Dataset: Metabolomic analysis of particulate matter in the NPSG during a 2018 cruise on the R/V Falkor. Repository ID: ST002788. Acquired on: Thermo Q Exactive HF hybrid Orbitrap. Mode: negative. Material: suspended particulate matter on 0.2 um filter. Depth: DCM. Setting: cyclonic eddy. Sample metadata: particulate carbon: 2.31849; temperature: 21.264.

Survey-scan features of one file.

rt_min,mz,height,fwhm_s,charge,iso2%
8.23,336.899,1.2e5,27,-,-
8.23,144.056,1.1e5,16,-,-
8.23,213.089,1.1e5,8,-,-
8.23,116.024,1.0e5,33,-,-
8.23,121.040,8.8e4,13,-,-
8.23,111.019,8.7e4,17,-,-
8.23,152.926,8.1e4,9,-,-
8.25,94.956,5.8e5,52,-,-
8.25,61.001,5.6e5,23,-,-
8.25,268.762,3.0e5,15,-,-
8.25,210.931,2.2e5,32,-,-
8.25,272.757,1.1e5,16,-,-
8.25,312.712,9.7e4,18,-,-
8.25,172.957,8.6e4,43,-,-
8.25,252.793,7.6e4,10,-,-
8.27,61.017,2.4e5,6,-,-
8.27,270.759,2.1e5,15,-,-
8.28,61.027,1.0e5,36,-,-
8.28,137.940,8.9e4,25,-,-
8.30,74.961,3.8e5,5,-,-
8.30,227.326,1.1e5,55,-,-
8.30,71.013,8.5e4,11,-,-
8.31,224.812,4.1e5,22,-,-
8.31,60.947,1.5e5,9,-,-
8.31,257.939,8.9e4,21,-,-
8.31,96.953,7.4e4,25,-,-
8.33,312.909,5.0e5,30,-,-
8.33,61.017,4.1e5,8,-,-
8.33,226.809,3.3e5,23,-,-
8.33,188.879,2.8e5,41,-,-
8.33,93.960,2.1e5,55,-,-
8.34,228.806,1.5e5,11,-,-
8.34,60.957,1.5e5,22,-,-
8.34,212.862,1.4e5,27,-,-
8.34,60.967,1.4e5,5,-,-
8.34,110.933,1.3e5,44,-,-
8.34,63.999,7.4e4,10,-,-
8.34,138.859,7.3e4,37,-,-
8.36,60.983,5.3e5,16,-,-
8.36,266.765,9.9e4,13,-,-
8.36,60.974,8.1e4,19,-,-
8.37,129.055,2.7e5,31,-,-
8.37,222.815,2.1e5,18,-,-
8.37,311.912,1.3e5,31,-,-
8.37,225.813,9.3e4,24,-,-
8.37,227.810,7.7e4,21,-,-
8.39,108.936,2.8e5,55,-,-
8.39,184.894,7.4e4,49,-,-
8.40,190.877,1.5e5,39,-,-
8.40,313.909,1.3e5,26,-,-
8.40,190.816,1.1e5,22,-,-
8.42,258.921,2.7e5,37,-,-
8.42,170.913,2.2e5,48,-,-
8.42,208.843,1.6e5,21,-,-
8.42,214.859,1.4e5,38,-,-
8.43,329.923,1.1e5,28,-,-
8.45,130.040,2.5e5,12,-,-
8.45,133.051,1.9e5,6,-,-
8.45,122.035,1.9e5,9,-,-
8.45,204.848,1.6e5,39,-,-
8.45,90.009,1.3e5,15,-,-
8.45,276.932,1.1e5,31,-,-
8.45,137.035,8.4e4,19,-,-
8.46,330.919,3.8e5,34,1,50
8.46,120.056,2.1e5,12,-,-
8.46,146.035,7.7e4,6,-,-
8.48,186.882,2.2e5,38,-,-
8.48,187.097,2.0e5,40,-,-
8.48,246.057,1.4e5,72,-,-
8.48,60.947,1.4e5,9,-,-
8.49,206.846,2.2e5,42,-,-
8.49,314.906,2.2e5,31,-,-
8.49,232.925,1.5e5,41,-,-
8.49,61.036,1.1e5,20,-,-
8.49,189.880,1.0e5,27,-,-
8.49,254.939,8.5e4,27,-,-
8.51,188.819,7.6e4,24,-,-
8.52,164.835,3.2e5,6,-,-
8.52,60.869,2.2e5,13,-,-
8.52,150.886,1.8e5,5,-,-
8.52,201.802,1.7e5,3,-,-
8.52,170.833,9.6e4,38,-,-
8.54,60.967,3.3e5,10,-,-
8.54,168.916,3.1e5,41,-,-
8.54,307.140,8.1e4,25,-,-
8.54,172.910,7.9e4,33,-,-
8.55,61.017,2.9e5,7,-,-
8.57,252.942,1.9e5,37,-,-
8.58,61.027,9.2e4,20,-,-
8.58,234.931,7.8e4,22,-,-
8.62,198.954,4.7e5,45,-,-
8.62,83.049,8.9e4,30,-,-
8.62,181.071,8.6e4,9,-,-
8.63,65.013,1.9e5,12,-,-
8.63,66.009,1.2e5,9,-,-
8.63,108.019,8.9e4,23,-,-
8.63,69.008,7.6e4,34,-,-
8.65,195.810,2.1e5,4,-,-
8.65,124.051,9.1e4,9,-,-
8.66,289.070,1.6e5,25,-,-
8.69,217.048,3.0e5,16,-,-
8.71,60.870,1.5e5,10,-,-
8.71,219.045,1.4e5,13,-,-
8.74,60.983,2.2e5,10,-,-
8.74,60.947,7.5e4,12,-,-
8.77,128.899,4.6e5,55,-,-
8.77,74.961,2.8e5,5,-,-
8.77,210.841,1.9e5,5,-,-
8.77,170.881,1.7e5,6,-,-
8.77,200.931,1.5e5,5,-,-
8.77,198.934,1.3e5,4,-,-
8.77,168.884,1.2e5,6,-,-
8.77,188.847,9.1e4,6,-,-
8.78,131.035,1.8e5,5,-,-
8.78,90.009,9.5e4,11,-,-
8.78,196.801,9.0e4,41,-,-
8.80,111.926,5.0e5,37,-,-
8.92,60.983,1.5e5,13,-,-
8.94,113.923,3.5e5,49,-,-
8.95,111.926,4.9e5,15,-,-
8.95,112.998,1.6e5,65,-,-
9.00,263.114,1.0e5,31,-,-
9.03,112.984,3.3e5,40,-,-
9.03,125.899,9.3e4,36,-,-
9.04,194.804,1.4e5,61,-,-
9.10,109.040,1.5e5,15,-,-
9.10,60.983,7.8e4,10,-,-
9.12,123.901,2.2e5,44,-,-
9.15,123.948,5.5e5,17,-,-
9.20,154.017,1.2e5,24,-,-
9.20,594.500,9.7e4,16,-,-
9.20,786.002,8.2e4,12,-,-
9.21,407.989,1.8e5,27,-,-
9.21,622.998,1.7e5,17,-,-
9.21,622.000,1.3e5,18,-,-
9.21,353.988,1.2e5,28,-,-
9.21,569.995,8.1e4,15,-,-
9.23,301.983,5.2e5,33,-,-
9.23,356.983,4.4e5,23,-,-
9.23,464.987,2.7e5,28,1,-
9.23,460.993,2.5e5,27,-,-
9.23,299.986,2.3e5,31,-,-
9.23,515.993,2.0e5,18,-,-
9.23,382.487,1.7e5,16,-,-
9.23,840.004,1.6e5,16,1,-
9.23,517.990,1.5e5,18,-,-
9.23,696.000,1.4e5,16,-,-
9.23,332.479,1.3e5,21,-,-
9.23,516.991,1.2e5,15,-,-
9.23,410.985,1.1e5,14,-,-
9.23,487.494,9.5e4,16,-,-
9.23,659.332,8.4e4,10,-,-
9.23,352.989,7.9e4,20,-,-
9.24,303.980,4.4e5,33,-,-
9.24,250.977,3.7e5,33,-,-
9.24,108.919,3.7e5,30,-,-
9.24,199.970,2.6e5,32,-,-
9.24,331.480,2.5e5,26,-,-
9.24,305.977,1.8e5,33,-,-
9.24,358.980,1.6e5,19,-,-
9.24,252.974,1.3e5,35,-,-
9.24,381.488,1.1e5,17,-,-
9.24,621.001,8.2e4,16,-,-
9.26,123.948,5.8e5,17,-,-
9.26,329.483,5.2e5,23,-,-
9.26,354.986,3.9e5,23,-,-
9.26,355.985,3.7e5,22,-,-
9.26,127.942,1.9e5,29,-,-
9.26,436.488,1.4e5,16,-,-
9.26,488.493,1.2e5,17,-,-
9.26,384.483,1.2e5,16,-,-
9.26,63.991,1.2e5,40,-,-
9.26,514.994,9.2e4,16,-,-
9.27,125.945,5.7e5,33,-,-
9.27,328.485,4.3e5,23,-,-
9.27,330.482,4.0e5,25,-,-
9.27,117.018,3.9e5,47,-,-
9.27,838.007,2.3e5,17,1,-
9.27,357.982,2.0e5,18,-,-
9.27,836.010,2.0e5,14,1,-
9.27,597.495,1.8e5,16,-,-
9.27,694.668,1.8e5,14,-,-
9.27,596.496,1.7e5,17,-,-
9.27,461.991,1.7e5,16,-,-
9.27,489.492,1.7e5,21,-,-
9.27,498.991,1.5e5,12,-,-
9.27,595.499,1.5e5,14,-,-
9.27,110.916,1.4e5,28,-,-
9.27,178.949,1.4e5,30,-,-
9.27,836.676,1.4e5,14,3,-
9.27,435.490,1.3e5,16,-,-
9.27,437.486,1.2e5,13,-,-
9.27,498.325,1.1e5,14,-,-
9.27,599.492,1.1e5,13,-,-
9.27,839.338,1.1e5,16,-,-
9.27,693.336,1.1e5,16,-,-
9.27,466.984,1.1e5,20,-,-
9.27,146.966,1.0e5,27,-,-
9.27,570.993,9.4e4,21,-,-
9.27,834.013,7.4e4,7,-,-
